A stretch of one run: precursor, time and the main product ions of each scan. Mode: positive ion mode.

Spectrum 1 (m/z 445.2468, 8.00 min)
peak_mz	Rel. Int.
436.7892	32
429.7886	15
429.1191	100
428.2586	71
427.1460	41
418.7315	10
402.1698	15
401.4026	13
400.7222	13
389.4441	15
387.2376	25
369.6904	12
364.9962	10
325.2999	12
293.7217	21
279.0379	12
237.2295	15
207.1198	15

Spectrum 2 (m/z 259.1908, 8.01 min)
peak_mz	Rel. Int.
241.1921	43
241.1614	51
223.1261	28
219.1653	35
218.0536	32
203.1059	33
203.0614	100
141.1032	38
133.0247	35
105.0329	50

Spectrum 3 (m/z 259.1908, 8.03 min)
peak_mz	Rel. Int.
242.2575	49
241.1916	100
231.2247	52
227.1692	68
224.2072	6
218.0414	11
217.1810	33
201.1461	20
199.9923	11
199.2060	27
193.2195	8
175.1114	6
172.7881	7
164.0779	7
161.0545	20
147.0436	60
129.1336	23
105.0414	20

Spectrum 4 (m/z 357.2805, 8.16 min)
peak_mz	Rel. Int.
339.2037	100
321.1853	23
275.1694	43
261.1905	28
249.1462	18
247.0741	59
245.0663	50
243.2075	34
235.1366	25
229.2139	23
227.0988	20
221.0788	59
215.1239	41
203.0757	17
201.0660	17
195.0679	17
175.1321	16
114.9161	27

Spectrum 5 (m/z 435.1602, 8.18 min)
peak_mz	Rel. Int.
417.3615	4
403.1560	14
379.1664	23
378.2721	7
324.8824	30
322.9116	100
322.0488	4
320.8972	27
281.1380	5
280.2214	2
279.1255	3
223.0532	2
217.2229	4
212.9995	6
210.9991	7
208.9423	3

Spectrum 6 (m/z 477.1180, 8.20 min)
peak_mz	Rel. Int.
468.3837	8
460.3527	38
459.3550	100
458.3009	13
441.0925	8
436.2008	9
433.1026	9
432.0055	12
421.2088	11
419.0406	9
417.1570	21
393.1886	11
391.9675	28
375.1495	8
357.1696	9
343.1902	8
341.2198	7
303.1966	7

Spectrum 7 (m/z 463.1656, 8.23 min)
peak_mz	Rel. Int.
463.1617	41
407.1018	100
351.0390	17
275.0078	21
229.0983	3
179.0465	9
147.1166	2

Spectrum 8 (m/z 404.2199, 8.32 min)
peak_mz	Rel. Int.
397.0987	8
387.1954	47
386.1196	100
373.3071	10
369.3523	28
368.1933	15
361.1323	11
359.9456	25
354.9662	8
348.2517	8
346.2191	14
344.1706	21
330.2011	11
285.2974	9
284.2502	15
283.2294	9
243.2149	18
194.1956	8

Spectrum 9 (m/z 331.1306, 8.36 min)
peak_mz	Rel. Int.
313.2493	21
303.8410	2
295.1944	2
287.0879	3
285.1922	9
275.0332	100
272.1409	3
271.2572	11
254.9824	9
253.0228	21
231.0663	32
227.0670	8
181.0132	8
175.0160	61
97.0967	2
83.0668	7

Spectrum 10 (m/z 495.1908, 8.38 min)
peak_mz	Rel. Int.
463.2015	2
439.7452	3
439.0834	100
410.1455	2
385.1680	3
369.1454	14
313.1276	2
210.9767	4

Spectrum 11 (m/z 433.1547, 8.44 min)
peak_mz	Rel. Int.
388.3624	4
377.0851	35
322.8954	70
320.9170	100
318.9011	10
279.1020	12
245.0526	6
223.0906	4
215.1949	4
210.9059	10
208.9427	6

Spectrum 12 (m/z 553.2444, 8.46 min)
peak_mz	Rel. Int.
536.1603	11
535.1190	19
517.3564	6
509.9419	3
508.9713	3
497.1566	4
495.1743	100
494.0208	6
492.9939	9
489.9767	8
470.9934	3
469.2674	48
465.0610	4
463.1013	3
425.2301	3
417.1479	3
372.1391	3
369.1167	5

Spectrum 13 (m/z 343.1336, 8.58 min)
peak_mz	Rel. Int.
325.0760	9
249.0392	2
240.2245	2
223.0119	100
221.0180	24
104.9522	40

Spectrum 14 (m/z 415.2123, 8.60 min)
peak_mz	Rel. Int.
406.2357	3
398.3334	2
397.2518	15
383.2204	2
354.9910	2
354.1885	4
326.9543	2
295.0596	38
279.1069	4
277.0889	12
259.2027	2
247.1679	3
217.1144	2
132.9790	6
126.9938	9
119.0470	100

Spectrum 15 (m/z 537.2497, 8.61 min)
peak_mz	Rel. Int.
479.1954	86
416.0372	73
415.0365	17
403.1436	18
369.1835	21
360.0286	18
345.9767	25
344.9777	13
342.0180	11
300.0621	100
299.0614	86
283.0515	16
282.0511	73
281.0509	63
167.0554	23
150.0442	16
149.0448	79
147.0806	61

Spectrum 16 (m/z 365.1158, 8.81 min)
peak_mz	Rel. Int.
348.2780	20
347.0988	100
337.1368	28
333.2786	6
329.1760	9
324.1070	7
321.0579	10
319.2551	16
307.1050	5
305.9449	4
305.0949	14
297.0896	6
281.0349	4
273.2451	6
269.2169	5
261.0727	5
247.1112	8
245.1624	5

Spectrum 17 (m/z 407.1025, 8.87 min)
peak_mz	Rel. Int.
390.2942	2
389.3166	15
388.4610	2
375.2286	4
372.2267	4
363.0973	3
361.2867	3
351.9452	5
351.1087	100
347.1258	5
329.2571	3
295.1565	3
239.1759	6
177.1391	3

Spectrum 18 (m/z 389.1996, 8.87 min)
peak_mz	Rel. Int.
389.1986	26
333.1360	100
332.1336	32
331.1303	2
277.0733	4
276.0714	2
233.0831	3
232.0808	2
177.0202	3
176.0184	2
175.0154	4

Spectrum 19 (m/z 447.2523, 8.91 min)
peak_mz	Rel. Int.
438.9005	2
431.1451	8
430.2581	5
429.2025	13
392.3344	2
391.0924	100
389.2003	2
387.0943	3
353.1392	5
307.1685	9
289.0446	22
141.0896	15

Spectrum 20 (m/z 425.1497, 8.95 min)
peak_mz	Rel. Int.
414.4213	10
408.2805	72
407.1920	100
406.1080	7
397.3048	5
393.2075	5
383.1119	6
382.0188	6
380.8458	14
369.3087	16
367.2278	20
366.3289	6
365.0486	21
361.9200	11
349.2658	6
340.2548	7
292.9934	8
185.1549	7

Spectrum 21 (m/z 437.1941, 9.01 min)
peak_mz	Rel. Int.
437.1953	100
429.0411	1
428.4081	4
420.3864	3
419.3501	3
418.6628	1
407.0800	1
393.3006	1
377.1071	2
363.2405	1
326.9068	3
324.8774	23
324.1169	1
322.8948	20
321.9788	1
303.1160	4
212.9713	1
210.9636	1

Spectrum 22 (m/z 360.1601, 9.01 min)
peak_mz	Rel. Int.
320.8538	100
266.1616	29
241.2351	58
200.1428	81
187.2102	25
166.0183	31
147.0089	28
116.0534	69
114.0023	28
105.0335	37

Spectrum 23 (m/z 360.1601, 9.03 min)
peak_mz	Rel. Int.
344.0521	21
343.2115	74
342.1527	100
316.1522	12
304.0791	8
302.9702	16
302.2596	10
300.8136	29
300.0173	14
297.2221	17
275.9804	7
255.7945	7
250.1726	10
247.2155	8
224.1610	24
221.0821	39
200.0435	8
162.1694	6

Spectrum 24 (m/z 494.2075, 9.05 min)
peak_mz	Rel. Int.
485.2403	2
477.2419	100
476.5309	13
475.7373	2
472.8635	3
450.1593	3
439.1464	42
438.1756	5
436.3108	3
434.3620	6
433.6964	2
418.2256	3
408.9085	7
369.3839	5
212.1866	2

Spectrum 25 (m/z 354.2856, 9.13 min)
peak_mz	Rel. Int.
337.2040	50
336.3522	6
175.0597	94
103.0389	100

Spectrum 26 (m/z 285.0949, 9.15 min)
peak_mz	Rel. Int.
268.2157	17
267.1373	100
266.1603	9
253.1859	12
252.1411	10
244.0276	14
243.1649	17
240.9332	72
239.2062	30
229.0001	15
227.0175	9
225.0296	17
223.0038	17
211.2137	8
198.9465	12
183.1739	8
172.9982	9
145.0842	8

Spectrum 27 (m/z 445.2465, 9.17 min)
peak_mz	Rel. Int.
436.9282	27
429.1335	100
428.2199	60
427.2514	63
413.1365	8
409.2417	12
401.0692	27
400.2125	7
397.0166	6
389.1568	14
387.3277	9
385.3297	14
347.0710	7
345.1035	8
335.3489	6
325.2682	9
297.2223	7
253.2462	7

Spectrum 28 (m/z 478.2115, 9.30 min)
peak_mz	Rel. Int.
450.1509	12
427.8869	2
422.1201	20
421.1173	6
394.0892	100
393.0864	40
369.4579	2
338.0269	25
337.0239	23
289.0234	4
260.9922	10
236.2443	2
134.1774	2

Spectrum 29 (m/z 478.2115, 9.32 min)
peak_mz	Rel. Int.
469.9568	2
469.2611	4
461.8070	3
461.1639	46
460.3300	5
450.2696	3
446.4426	2
433.9047	2
423.0119	5
422.1280	100
421.1385	35
419.0027	2
418.0378	4
415.1079	3
394.1476	7
393.1312	4

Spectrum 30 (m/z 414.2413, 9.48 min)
peak_mz	Rel. Int.
397.3041	5
396.1986	9
370.0891	3
369.1743	100
354.0999	2
353.2430	4
314.1845	3
313.1771	4
270.1873	2
230.1263	2

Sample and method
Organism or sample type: Homo sapiens
Acquired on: LTQ Orbitrap Velos
Preparation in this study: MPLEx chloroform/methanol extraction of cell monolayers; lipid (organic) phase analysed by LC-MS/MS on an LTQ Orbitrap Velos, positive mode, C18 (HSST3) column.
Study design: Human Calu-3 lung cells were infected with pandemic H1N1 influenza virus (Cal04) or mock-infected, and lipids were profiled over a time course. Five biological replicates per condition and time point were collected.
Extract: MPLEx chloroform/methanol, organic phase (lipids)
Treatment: mock infection
Method: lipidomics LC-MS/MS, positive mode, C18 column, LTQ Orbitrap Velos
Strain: Calu-3
Material: cultured lung cells, lipid extract
Time: 12 h
Title: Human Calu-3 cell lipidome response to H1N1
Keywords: omics, lipidomics, H7N9
MassIVE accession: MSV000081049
